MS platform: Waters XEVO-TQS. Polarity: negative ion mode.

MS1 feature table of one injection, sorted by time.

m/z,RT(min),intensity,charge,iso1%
120.482,7.82,8.2e5,-,-
62.283,7.86,1.8e6,-,-
94.424,7.86,1.2e6,-,-
449.725,7.86,9.6e5,-,-
237.129,7.91,7.1e6,-,-
236.745,7.91,6.5e6,-,-
236.553,7.91,4.7e6,-,-
237.193,7.91,4.6e6,-,-
236.681,7.91,4.6e6,-,-
236.617,7.91,3.8e6,-,-
237.257,7.91,3.7e6,-,-
237.321,7.91,2.4e6,-,-
265.297,7.91,1.3e6,-,-
498.823,7.91,1.3e6,-,-
150.765,7.91,1.1e6,-,-
172.468,7.91,1.1e6,-,-
194.876,7.95,1.0e7,-,-
194.940,7.95,9.9e6,-,-
174.581,7.95,9.2e6,-,-
174.901,7.95,8.7e6,-,-
194.619,7.95,8.2e6,-,-
195.004,7.95,8.0e6,-,-
194.684,7.95,6.5e6,-,-
194.427,7.95,6.1e6,-,-
195.068,7.95,5.5e6,-,-
195.132,7.95,5.4e6,-,-
236.937,7.95,4.8e6,-,-
195.260,7.95,3.8e6,-,-
175.285,7.95,3.4e6,-,-
253.005,7.95,2.5e6,-,-
252.813,7.95,2.2e6,-,-
253.133,7.95,2.1e6,-,-
195.388,7.95,1.8e6,-,-
156.847,7.95,8.0e5,-,-
236.809,7.99,5.4e6,-,-
236.873,7.99,5.0e6,-,-
237.065,7.99,5.0e6,-,-
236.489,7.99,3.1e6,-,-
239.113,7.99,2.3e6,-,-
314.975,7.99,2.3e6,-,-
278.677,7.99,2.1e6,-,-
240.970,7.99,1.8e6,-,-
265.361,7.99,1.3e6,-,-
119.265,7.99,1.2e6,-,-
278.933,7.99,1.2e6,-,-
62.155,8.04,2.9e6,-,-
155.118,8.04,1.3e6,-,-
450.494,8.08,1.5e6,-,-
478.275,8.08,1.4e6,-,-
237.001,8.13,6.2e6,-,-
195.068,8.13,6.1e6,-,-
194.555,8.13,5.9e6,-,-
236.104,8.13,3.9e6,-,-
314.782,8.13,3.4e6,-,-
314.847,8.13,3.1e6,-,-
314.654,8.13,3.0e6,-,-
236.361,8.13,2.8e6,-,-
315.039,8.13,2.6e6,-,-
314.398,8.13,2.5e6,-,-
314.526,8.13,2.0e6,-,-
176.822,8.17,9.7e6,-,-
467.201,8.17,5.3e6,-,-
195.004,8.17,5.2e6,-,-
175.029,8.17,4.8e6,-,-
78.354,8.17,4.2e6,-,-
254.734,8.17,3.7e6,-,-
235.592,8.17,3.6e6,-,-
235.848,8.17,3.6e6,-,-
236.040,8.17,3.5e6,-,-
235.720,8.17,3.5e6,-,-
254.542,8.17,3.1e6,-,-
314.718,8.17,3.0e6,-,-
314.910,8.17,2.9e6,-,-
235.656,8.17,2.8e6,-,-
235.784,8.17,2.7e6,-,-
175.221,8.17,2.6e6,-,-
200.958,8.17,1.9e6,-,-
198.909,8.17,1.9e6,-,-
236.425,8.17,1.9e6,-,-
466.561,8.21,8.8e6,-,-
466.881,8.21,8.7e6,-,-
466.689,8.21,8.7e6,-,-
466.945,8.21,8.6e6,-,-
467.009,8.21,8.0e6,-,-
466.625,8.21,6.7e6,-,-
466.817,8.21,5.9e6,-,-
466.433,8.21,5.8e6,-,-
466.753,8.21,5.8e6,-,-
174.645,8.21,4.6e6,-,-
467.137,8.21,4.5e6,-,-
255.054,8.21,4.5e6,-,-
232.711,8.21,4.5e6,-,-
175.157,8.21,3.9e6,-,-
233.096,8.21,3.8e6,-,-
254.670,8.21,3.8e6,-,-
174.517,8.21,3.6e6,-,-
254.862,8.21,3.6e6,-,-
233.160,8.21,2.9e6,-,-
197.949,8.21,2.7e6,-,-
467.329,8.21,2.3e6,-,-
466.241,8.21,2.3e6,-,-
468.545,8.21,1.9e6,-,-
466.497,8.26,6.9e6,-,-
254.606,8.26,5.0e6,-,-
466.369,8.26,4.0e6,-,-
422.456,8.26,3.6e6,-,-
467.265,8.26,3.1e6,-,-
196.348,8.26,2.5e6,-,-
211.649,8.26,2.4e6,-,-
467.713,8.26,1.9e6,-,-
171.700,8.26,1.1e6,-,-
116.961,8.30,5.9e6,-,-
467.073,8.30,4.8e6,-,-
117.153,8.30,4.5e6,-,-
232.967,8.30,4.3e6,-,-
116.833,8.30,3.3e6,-,-
466.305,8.30,3.2e6,-,-
232.775,8.30,3.0e6,-,-
116.769,8.30,2.8e6,-,-
184.952,8.30,2.7e6,-,-
154.478,8.30,2.5e6,-,-
467.393,8.30,2.3e6,-,-
210.433,8.30,2.3e6,-,-
314.590,8.30,2.0e6,-,-
314.462,8.30,1.9e6,-,-
171.764,8.30,1.4e6,-,-
421.047,8.30,1.4e6,-,-
184.632,8.30,1.4e6,-,-
197.244,8.34,9.2e6,-,-
196.412,8.34,8.3e6,-,-
197.308,8.34,4.7e6,-,-
197.821,8.34,3.3e6,-,-
232.839,8.34,2.9e6,-,-
232.903,8.34,2.6e6,-,-
253.069,8.34,1.9e6,-,-
308.829,8.34,1.3e6,-,-
210.881,8.39,7.1e6,-,-
211.009,8.39,7.1e6,-,-
211.073,8.39,6.8e6,-,-
211.201,8.39,6.2e6,-,-
211.137,8.39,6.0e6,-,-
210.817,8.39,5.9e6,-,-
211.265,8.39,5.8e6,-,-
210.945,8.39,5.7e6,-,-
210.753,8.39,4.8e6,-,-
210.689,8.39,4.8e6,-,-
210.497,8.39,3.8e6,-,-
211.329,8.39,3.7e6,-,-
210.561,8.39,3.4e6,-,-
233.224,8.39,3.1e6,-,-
234.696,8.39,3.0e6,-,-
197.756,8.39,2.9e6,-,-
198.013,8.39,2.9e6,-,-
211.393,8.39,2.6e6,-,-
110.878,8.39,2.5e6,-,-
234.824,8.39,2.4e6,-,-
211.457,8.39,2.3e6,-,-
197.692,8.39,2.0e6,-,-
252.813,8.39,2.0e6,-,-
199.037,8.39,1.9e6,-,-
121.186,8.39,1.9e6,-,-
234.760,8.39,1.8e6,-,-
118.625,8.39,1.7e6,-,-
294.617,8.39,1.5e6,-,-
232.455,8.39,1.5e6,-,-
198.205,8.39,1.4e6,-,-
294.489,8.39,1.4e6,-,-
235.080,8.39,1.1e6,-,-
189.690,8.43,8.5e6,-,-
189.626,8.43,8.0e6,-,-
189.562,8.43,7.2e6,-,-
190.522,8.43,6.7e6,-,-
189.498,8.43,6.6e6,-,-
190.330,8.43,6.0e6,-,-
210.625,8.43,4.2e6,-,-
189.434,8.43,3.8e6,-,-
111.134,8.43,3.0e6,-,-
198.653,8.43,2.3e6,-,-
110.814,8.43,2.3e6,-,-
295.001,8.43,1.9e6,-,-
295.193,8.43,1.8e6,-,-
252.749,8.43,1.8e6,-,-
234.504,8.43,1.5e6,-,-
311.133,8.43,1.5e6,-,-
253.133,8.43,1.4e6,-,-
294.553,8.43,1.2e6,-,-
253.005,8.43,1.2e6,-,-
189.754,8.48,1.0e7,-,-
191.290,8.48,9.0e6,-,-
190.138,8.48,8.6e6,-,-
190.266,8.48,8.3e6,-,-
191.354,8.48,5.4e6,-,-
194.812,8.48,5.1e6,-,-
194.491,8.48,3.7e6,-,-
265.489,8.48,2.0e6,-,-
294.681,8.48,1.9e6,-,-
235.016,8.48,1.8e6,-,-
294.809,8.48,1.7e6,-,-
295.065,8.48,1.6e6,-,-
325.281,8.48,1.5e6,-,-
